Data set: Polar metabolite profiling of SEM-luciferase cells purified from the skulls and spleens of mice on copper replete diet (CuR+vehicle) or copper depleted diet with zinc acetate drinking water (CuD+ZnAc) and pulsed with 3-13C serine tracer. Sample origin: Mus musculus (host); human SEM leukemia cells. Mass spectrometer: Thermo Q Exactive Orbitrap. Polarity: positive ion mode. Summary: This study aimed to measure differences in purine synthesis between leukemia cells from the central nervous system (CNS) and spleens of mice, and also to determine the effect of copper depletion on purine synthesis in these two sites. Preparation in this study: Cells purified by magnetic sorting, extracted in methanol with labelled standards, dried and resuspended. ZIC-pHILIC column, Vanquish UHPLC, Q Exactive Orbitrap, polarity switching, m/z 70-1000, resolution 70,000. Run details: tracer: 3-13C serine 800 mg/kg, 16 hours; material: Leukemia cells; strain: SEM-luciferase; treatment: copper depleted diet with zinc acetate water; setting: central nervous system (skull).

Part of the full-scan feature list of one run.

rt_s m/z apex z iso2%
241 273.025 9.4e4 - -
241 140.034 9.0e4 - -
241 138.066 7.7e4 - -
242 270.307 1.6e5 - -
242 165.113 1.3e5 - -
242 321.301 1.2e5 - -
242 366.986 1.2e5 - -
243 183.076 1.4e5 - -
243 339.011 1.1e5 - -
243 137.070 8.1e4 - -
243 170.153 7.2e4 - -
244 103.500 1.9e5 - -
244 217.067 1.8e5 - -
244 443.015 1.5e5 - -
244 483.378 1.5e5 - -
244 358.185 1.3e5 - -
244 115.050 8.6e4 - -
245 148.096 1.1e5 - -
245 213.085 1.0e5 - -
245 128.143 7.3e4 - -
246 201.086 5.2e5 - -
246 156.149 9.5e4 - -
246 527.401 8.9e4 - -
248 73.076 7.2e5 - -
248 413.938 2.1e5 - -
248 295.215 1.3e5 - -
248 115.086 1.2e5 - -
248 196.096 1.0e5 - -
249 413.961 7.6e5 - -
249 437.349 1.4e5 - -
249 145.985 7.7e4 - -
250 414.208 1.7e5 - -
250 290.231 1.1e5 - -
250 181.158 1.1e5 - -
250 457.277 9.0e4 - -
250 270.235 7.6e4 - -
251 205.069 7.9e4 - -
251 256.169 7.0e4 - -
252 413.946 3.0e5 - -
252 131.085 1.2e5 - -
252 702.503 9.8e4 - -
252 344.190 9.7e4 - -
252 135.101 9.1e4 - -
252 564.324 7.8e4 - -
252 164.066 7.6e4 - -
252 212.210 6.6e4 - -
253 813.944 7.2e5 - -
253 155.081 1.5e5 - -
253 133.079 1.0e5 - -
253 273.025 1.0e5 - -
253 299.246 9.5e4 - -
253 84.063 9.3e4 - -
253 223.093 7.7e4 - -
254 284.285 2.1e5 - -
254 142.062 2.0e5 - -
254 395.973 1.8e5 - -
254 138.066 1.1e5 - -
254 256.148 9.9e4 - -
254 163.132 9.6e4 - -
254 180.174 9.2e4 - -
254 402.983 7.8e4 - -
254 173.128 7.2e4 - -
256 502.213 1.3e5 - -
256 121.068 1.1e5 - -
256 240.191 1.1e5 - -
256 114.110 8.5e4 - -
256 846.412 8.2e4 - -
257 144.101 1.8e5 - -
258 413.752 1.4e5 - -
259 417.974 2.9e5 - -
259 144.065 2.3e5 - -
259 138.121 2.1e5 - -
259 94.045 1.9e5 - -
259 149.063 1.5e5 - -
259 103.038 7.6e4 - -
260 283.069 2.3e5 - -
260 123.099 8.7e4 - -
260 141.123 6.7e4 - -
261 414.214 1.5e5 - -
261 171.076 1.3e5 - -
261 144.174 1.1e5 - -
261 157.133 6.9e4 - -
262 121.101 9.5e4 - -
262 137.070 8.5e4 - -
264 103.955 1.3e5 - -
264 209.090 1.1e5 - -
264 256.148 9.7e4 - -
265 210.110 1.1e5 - -
265 118.122 8.9e4 - -
265 139.112 8.0e4 - -
266 89.995 7.2e5 - -
266 90.108 2.7e5 - -
266 158.190 2.5e5 - -
266 814.942 2.0e5 - -
266 90.106 1.9e5 - -
266 413.759 1.8e5 - -
266 90.217 1.3e5 - -
266 709.457 1.1e5 - -
266 768.556 8.1e4 - -
266 91.713 7.2e4 - -
267 414.006 7.0e5 - -
267 142.049 2.0e5 - -
267 414.029 1.8e5 - -
267 124.039 1.3e5 - -
267 535.057 1.3e5 - -
267 188.127 1.1e5 - -
268 413.000 1.2e5 - -
268 678.446 1.0e5 - -
268 334.296 9.3e4 - -
268 256.169 8.6e4 - -
269 396.958 2.3e5 - -
269 281.165 1.3e5 - -
269 206.100 1.3e5 - -
269 187.180 1.2e5 - -
269 228.118 1.1e5 - -
269 313.225 1.1e5 - -
269 165.113 9.7e4 - -
269 199.983 9.6e4 - -
269 181.158 8.6e4 - -
271 271.030 2.6e5 - -
271 136.086 1.6e5 - -
271 163.097 1.2e5 - -
271 156.138 1.1e5 - -
271 836.585 8.6e4 - -
271 302.220 7.5e4 - -
272 73.076 4.5e5 - -
272 791.936 2.9e5 - -
272 528.040 1.8e5 - -
272 366.986 1.6e5 - -
272 215.064 1.4e5 - -
272 378.150 1.1e5 - -
272 213.121 1.0e5 - -
272 133.079 1.0e5 - -
272 86.060 9.2e4 - -
272 214.142 8.3e4 - -
273 345.071 5.3e5 1 -
274 398.955 5.0e5 - -
274 415.075 2.2e5 - -
274 350.994 2.2e5 - -
274 354.988 1.2e5 - -
274 431.068 9.5e4 - -
274 328.991 8.7e4 - -
274 128.143 8.0e4 - -
275 696.987 1.5e5 - -
275 427.142 1.0e5 - -
276 283.029 4.6e5 - -
276 168.011 4.3e5 - -
276 364.971 2.7e5 - -
276 459.043 1.8e5 - -
276 228.095 1.4e5 - -
276 250.086 1.4e5 - -
276 751.378 1.1e5 - -
276 98.096 9.4e4 - -
276 216.083 9.2e4 - -
277 118.078 2.6e5 - -
277 543.998 1.9e5 - -
277 571.993 1.3e5 - -
277 244.148 1.2e5 - -
277 809.556 1.2e5 - -
277 144.138 1.2e5 - -
277 305.145 1.2e5 - -
277 182.080 8.9e4 - -
277 214.089 8.4e4 - -
279 119.084 4.5e5 - -
279 162.075 2.9e5 - -
279 207.016 1.7e5 - -
279 106.086 1.1e5 - -
279 163.147 1.1e5 - -
279 282.123 9.1e4 - -
280 118.080 4.7e5 - -
280 194.084 2.9e5 - -
280 97.076 2.7e5 - -
280 177.057 1.8e5 - -
280 202.034 1.8e5 - -
280 814.599 1.3e5 - -
280 168.157 1.0e5 - -
281 118.120 3.4e5 - -
281 750.375 2.3e5 - -
281 347.081 1.8e5 - -
281 248.143 1.5e5 - -
281 289.063 1.3e5 - -
281 149.070 1.0e5 - -
281 90.657 8.0e4 - -
281 184.133 7.8e4 - -
282 285.196 1.2e5 - -
282 287.078 1.2e5 - -
282 831.879 1.1e5 - -
282 753.487 9.8e4 - -
282 372.328 9.5e4 - -
283 814.431 2.8e5 - -
283 388.235 2.6e5 - -
283 87.099 2.0e5 - -
283 91.106 1.9e5 - -
283 452.903 1.9e5 - -
283 115.050 1.8e5 - -
283 831.430 1.6e5 - -
283 135.101 1.6e5 - -
283 140.068 1.5e5 - -
283 193.001 1.4e5 - -
283 384.291 1.3e5 - -
283 419.090 1.3e5 - -
283 95.060 1.3e5 - -
283 709.458 1.3e5 - -
283 141.123 1.2e5 - -
283 214.069 1.1e5 - -
283 813.587 1.1e5 - -
283 90.659 9.4e4 - -
284 204.085 4.7e5 - -
284 845.411 3.9e5 - -
284 451.911 2.6e5 - -
284 665.430 2.6e5 - -
284 477.920 2.2e5 - -
284 560.012 1.7e5 - -
284 567.029 1.6e5 - -
284 496.909 1.6e5 - -
284 476.277 1.6e5 - -
284 445.309 1.5e5 - -
284 752.374 1.5e5 - -
284 564.325 1.4e5 - -
284 745.524 1.3e5 - -
284 157.133 1.2e5 - -
284 355.324 1.1e5 - -
285 122.071 7.4e5 - -
285 140.081 6.3e5 - -
285 151.097 4.1e5 - -
285 231.093 3.7e5 - -
285 118.051 3.7e5 - -
285 319.006 2.7e5 - -
285 126.066 2.6e5 - -
285 165.113 2.5e5 - -
285 113.071 2.3e5 - -
285 138.066 2.2e5 - -
285 190.107 2.0e5 - -
285 120.044 2.0e5 - -
285 702.504 1.4e5 - -
285 140.034 1.2e5 - -
285 135.080 1.1e5 - -
285 210.110 9.8e4 - -
287 264.072 4.3e5 - -
287 192.049 1.2e5 - -
287 261.061 1.2e5 - -
287 91.713 7.9e4 - -
288 844.407 6.4e5 - -
288 466.878 3.3e5 - -
288 118.093 3.1e5 - -
288 489.332 1.9e5 - -
288 285.048 1.8e5 - -
288 273.246 1.6e5 - -
288 846.876 1.6e5 - -
288 556.408 1.4e5 - -
288 199.143 1.3e5 - -
288 210.183 1.2e5 - -
288 421.938 1.1e5 - -
288 258.162 1.0e5 - -
289 237.192 6.1e5 - -
289 354.971 4.6e5 - -
289 431.359 2.4e5 - -
289 512.382 2.0e5 - -
289 368.406 1.9e5 - -
289 130.061 1.9e5 - -
289 796.510 1.4e5 - -
289 174.127 1.3e5 - -
289 433.306 1.1e5 - -
289 256.148 9.9e4 - -
290 192.137 2.2e5 - -
290 232.077 1.3e5 - -
290 537.158 1.0e5 - -
291 118.094 1.7e5 - -
291 332.317 1.4e5 - -
291 275.079 1.3e5 - -
291 354.211 1.1e5 - -
291 180.086 1.1e5 - -
291 296.247 9.6e4 - -
292 101.071 5.7e5 - -
292 119.083 3.5e5 - -
292 131.081 2.8e5 - -
292 163.071 1.3e5 - -
292 218.136 1.2e5 - -
292 356.263 1.2e5 - -
292 184.132 1.1e5 - -
292 169.169 9.1e4 - -
292 682.454 7.8e4 - -
294 129.104 4.6e5 - -
294 159.091 3.0e5 - -
294 815.435 1.9e5 - -
294 151.057 1.3e5 - -
294 260.178 1.2e5 - -
294 377.307 1.2e5 - -
294 304.288 9.2e4 - -
294 224.125 8.7e4 - -
295 166.107 1.9e5 - -
295 157.071 1.6e5 - -
295 527.401 1.1e5 - -
295 156.077 9.2e4 - -
296 155.068 7.4e5 - -
296 830.427 3.1e5 - -
296 144.080 3.1e5 - -
296 300.190 2.8e5 - -
296 396.177 2.2e5 - -
296 708.480 1.7e5 - -
296 163.132 1.1e5 - -
297 198.103 1.7e5 - -
297 147.076 1.5e5 - -
297 736.510 1.4e5 - -
297 127.072 1.1e5 - -
297 172.066 1.1e5 - -
297 345.071 1.1e5 - -
297 150.064 1.1e5 - -
298 140.044 2.5e5 - -
298 343.279 1.1e5 - -
299 132.080 1.4e5 - -
299 155.074 1.3e5 - -
299 216.083 1.3e5 - -
299 483.379 1.3e5 - -
299 813.653 1.3e5 - -
299 421.313 1.2e5 - -
299 217.101 1.1e5 - -
299 814.600 9.1e4 - -
300 158.067 7.3e5 - -
300 195.122 5.5e5 - -
300 146.059 4.4e5 - -
300 403.096 2.0e5 - -
300 200.183 1.4e5 - -
300 107.065 1.3e5 - -
300 213.158 1.3e5 - -
300 213.096 1.2e5 - -
300 170.059 1.0e5 - -
300 123.080 1.0e5 - -
300 336.009 8.4e4 - -
300 442.338 8.3e4 - -
302 256.169 1.3e5 - -
302 234.144 1.3e5 - -
302 858.402 1.1e5 - -
302 334.099 1.1e5 - -
302 213.085 7.7e4 - -
303 386.143 1.4e5 - -
303 448.337 1.3e5 - -
303 215.128 1.2e5 - -
303 297.231 1.1e5 - -
303 356.151 1.0e5 - -
303 295.142 9.8e4 - -
303 173.132 9.4e4 - -
303 213.194 9.3e4 - -
304 185.164 9.2e4 - -
305 138.054 2.8e5 - -
305 86.060 1.5e5 - -
305 238.085 1.0e5 - -
305 210.183 1.0e5 - -
305 184.132 9.8e4 - -
305 864.415 9.4e4 - -
306 204.104 1.2e5 - -
306 337.315 9.8e4 - -
306 445.151 9.0e4 - -
306 85.028 7.3e4 - -
307 338.143 1.2e5 - -
307 410.919 1.0e5 - -
309 796.589 1.1e5 - -
310 112.086 5.7e5 - -
310 98.071 3.7e5 - -
310 122.071 3.0e5 - -
310 137.082 2.2e5 - -
310 136.086 1.9e5 - -
310 154.097 1.9e5 - -
310 149.070 1.3e5 - -
310 139.086 1.2e5 - -
310 121.075 8.3e4 - -
310 142.086 8.2e4 - -
310 240.191 7.7e4 - -
311 81.044 4.3e5 - -
312 157.169 5.1e5 - -
312 120.060 1.3e5 - -
312 439.357 1.1e5 - -
312 328.991 9.1e4 - -
313 516.004 7.3e5 1 -
313 204.132 1.9e5 - -
313 120.061 1.2e5 - -
313 846.412 1.1e5 - -
313 213.121 9.7e4 - -
313 753.487 9.3e4 - -
314 547.976 5.3e5 1 -
314 138.076 5.3e5 - -
314 221.110 4.5e5 - -
314 165.113 1.2e5 - -
314 137.070 1.1e5 - -
314 171.076 9.5e4 - -
314 123.080 9.4e4 - -
315 191.142 8.8e4 - -
315 121.062 8.4e4 - -
315 305.091 7.9e4 - -
318 84.044 6.5e5 - -
318 306.087 2.9e5 - -
318 179.125 2.8e5 - -
318 130.154 1.3e5 - -
318 172.141 7.9e4 - -
319 792.574 1.4e5 - -
319 382.324 1.1e5 - -
319 128.143 9.9e4 - -
320 528.368 1.3e5 - -
320 214.069 1.2e5 - -
320 782.480 9.5e4 - -
